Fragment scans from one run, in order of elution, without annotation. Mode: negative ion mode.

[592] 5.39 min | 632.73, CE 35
# Product m/z	Abundance
549.33	3
548.28	100
464.34	33
380.59	8

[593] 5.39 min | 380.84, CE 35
# Product m/z	Abundance
296.60	100
212.80	4

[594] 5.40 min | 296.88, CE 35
# Product m/z	Abundance
212.72	40
128.90	100

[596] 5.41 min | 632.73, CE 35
# Product m/z	Abundance
572.48	3
548.34	100
464.35	33
380.53	9

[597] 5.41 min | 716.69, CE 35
# Product m/z	Abundance
670.48	8
652.30	4
632.40	100
631.77	26
630.53	5
610.55	4
609.86	6
580.44	6
550.52	17
548.30	57
464.32	13

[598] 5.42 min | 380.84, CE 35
# Product m/z	Abundance
296.57	100
212.78	3

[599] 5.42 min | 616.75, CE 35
# Product m/z	Abundance
532.36	100
464.44	3
448.44	30
364.60	7

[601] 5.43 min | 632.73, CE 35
# Product m/z	Abundance
548.37	100
464.41	30
380.59	7

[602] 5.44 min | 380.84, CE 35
# Product m/z	Abundance
296.56	100
212.79	4

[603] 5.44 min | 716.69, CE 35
# Product m/z	Abundance
670.16	5
632.19	100
550.29	7
548.32	55
464.44	13
380.39	6

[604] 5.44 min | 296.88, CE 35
# Product m/z	Abundance
212.64	37
128.87	100

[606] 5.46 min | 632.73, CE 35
# Product m/z	Abundance
548.31	100
464.37	31
380.46	8

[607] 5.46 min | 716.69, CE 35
# Product m/z	Abundance
670.41	7
652.21	3
633.44	4
632.36	100
631.64	14
630.48	15
580.50	4
550.44	12
548.26	42
464.36	10
380.48	8

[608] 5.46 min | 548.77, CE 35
# Product m/z	Abundance
464.33	100
380.45	50
296.73	5

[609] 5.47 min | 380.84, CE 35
# Product m/z	Abundance
297.66	3
296.62	100
212.85	4

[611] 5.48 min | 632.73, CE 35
# Product m/z	Abundance
548.33	100
546.51	3
464.50	32
463.86	4
380.54	7

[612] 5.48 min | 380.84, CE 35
# Product m/z	Abundance
296.56	100
212.76	3

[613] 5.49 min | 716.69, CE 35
# Product m/z	Abundance
698.57	5
696.59	5
691.59	7
670.36	10
668.47	11
632.24	100
631.53	13
630.37	66
628.46	8
550.44	8
548.28	68
464.43	11
380.51	8

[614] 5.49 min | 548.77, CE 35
# Product m/z	Abundance
464.34	100
380.58	56
296.68	5

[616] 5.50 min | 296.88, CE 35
# Product m/z	Abundance
212.61	43
128.91	100

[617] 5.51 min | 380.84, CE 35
# Product m/z	Abundance
296.59	100
245.12	3
212.68	3

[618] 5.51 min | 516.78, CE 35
# Product m/z	Abundance
499.86	3
498.53	8
496.92	11
470.57	14
469.94	7
468.70	4
450.28	3
449.62	6
433.84	16
432.64	100
431.59	5
430.65	32
348.71	4
334.97	5
245.06	12

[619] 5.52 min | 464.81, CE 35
# Product m/z	Abundance
464.65	10
418.78	5
408.67	17
380.43	100
296.73	25

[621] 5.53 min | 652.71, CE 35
# Product m/z	Abundance
632.80	5
568.41	100
566.52	75

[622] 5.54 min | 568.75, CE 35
# Product m/z	Abundance
550.43	25
548.52	20
522.41	87
484.57	81
482.59	100
400.84	5

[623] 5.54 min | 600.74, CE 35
# Product m/z	Abundance
582.53	76
580.68	6
554.72	4
552.48	8
516.50	57
514.52	100
500.95	5
340.94	5

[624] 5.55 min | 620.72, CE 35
# Product m/z	Abundance
620.53	8
604.52	24
602.44	100
600.62	46
574.44	11
573.60	9
572.62	5
554.29	4
536.63	17
535.55	17
534.58	33
533.86	6
532.28	4
451.57	3
450.20	4
438.65	11

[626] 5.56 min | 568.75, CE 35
# Product m/z	Abundance
550.59	23
548.62	18
522.64	14
521.93	3
484.53	79
482.56	100

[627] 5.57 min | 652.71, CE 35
# Product m/z	Abundance
634.63	17
633.94	9
632.65	6
605.56	5
604.62	5
569.57	3
568.60	100
567.67	15
566.52	100
472.59	3
341.09	3

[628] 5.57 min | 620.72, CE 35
# Product m/z	Abundance
620.67	8
604.34	27
602.62	68
601.88	15
600.62	44
596.85	6
575.71	4
574.53	18
573.55	19
572.52	15
537.70	13
536.74	26
535.55	100
534.49	26
532.48	8
483.74	6
476.47	12
450.52	4
440.61	5
438.56	8

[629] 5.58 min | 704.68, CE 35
# Product m/z	Abundance
702.59	4
687.55	20
686.57	98
684.59	51
680.28	11
668.33	6
666.69	5
661.18	7
659.51	9
658.60	34
657.79	71
656.45	55
650.43	4
637.37	6
621.67	28
620.57	12
619.56	100
618.36	36
606.36	4
604.56	67
596.00	5
560.19	14
542.54	4
524.68	22
523.97	12
522.34	13
478.69	6
445.28	4
442.95	3
432.94	3

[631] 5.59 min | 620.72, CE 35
# Product m/z	Abundance
604.61	24
603.73	31
602.69	90
601.77	29
600.58	48
584.67	9
582.62	7
576.85	4
575.42	5
574.68	9
573.73	37
572.79	26
548.84	4
537.69	28
536.60	24
535.57	100
534.46	30
521.82	10
520.84	5
514.72	42
513.52	11
487.61	4
484.97	6
483.99	8
483.10	4
478.75	8
476.70	16
473.43	8
451.77	7
448.75	4
440.65	24
439.57	5
438.76	18
368.82	18
341.14	7
315.20	5

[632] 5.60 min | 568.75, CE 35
# Product m/z	Abundance
552.57	12
551.68	27
550.64	57
549.76	33
548.58	54
538.13	4
530.86	3
523.65	5
522.68	5
521.82	9
520.81	18
507.97	3
493.70	3
485.46	5
484.67	55
483.72	9
482.77	100
468.72	31
464.66	6
464.04	3
455.71	4
450.73	5
432.63	4
431.50	5
423.78	5
422.70	3
421.35	7
404.74	3
396.83	7
388.65	11
383.35	3
322.96	5
316.90	5
314.83	21

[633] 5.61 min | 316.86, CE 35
# Product m/z	Abundance
298.75	100
281.02	6
232.75	9
225.03	44
206.89	5
164.88	8
146.04	3
144.97	22
131.92	15
130.99	11
124.95	3

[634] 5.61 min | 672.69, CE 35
# Product m/z	Abundance
656.47	20
655.53	58
654.54	61
653.59	83
652.67	41
636.55	8
626.63	39
624.61	100
618.59	10
617.48	38
595.78	13
588.64	14
587.49	29
586.71	94
574.77	11
572.96	11
568.76	8
566.52	26
540.77	10
540.15	9
538.82	16
530.71	10
529.28	10
527.67	14
526.71	13
525.39	22
502.80	13
500.79	19
499.54	15
497.72	14
488.87	12
486.69	35
464.68	14
448.78	8
329.10	14
316.97	14

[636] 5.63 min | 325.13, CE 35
# Product m/z	Abundance
265.03	7
239.99	10
193.05	19
144.97	100
127.03	4

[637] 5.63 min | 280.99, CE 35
# Product m/z	Abundance
146.02	4
144.97	100
126.95	5
96.89	3

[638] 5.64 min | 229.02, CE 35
# Product m/z	Abundance
210.89	3
167.99	24
146.08	5
145.01	100
132.07	56
131.10	13
96.82	38

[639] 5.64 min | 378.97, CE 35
# Product m/z	Abundance
361.86	5
343.13	13
342.04	16
341.03	100
280.98	4
262.90	4
232.88	83
221.00	4
194.79	5
178.92	11
161.01	4

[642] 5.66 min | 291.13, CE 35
# Product m/z	Abundance
272.86	16
271.90	4
251.79	3
242.02	58
192.94	9
144.99	100
110.81	25
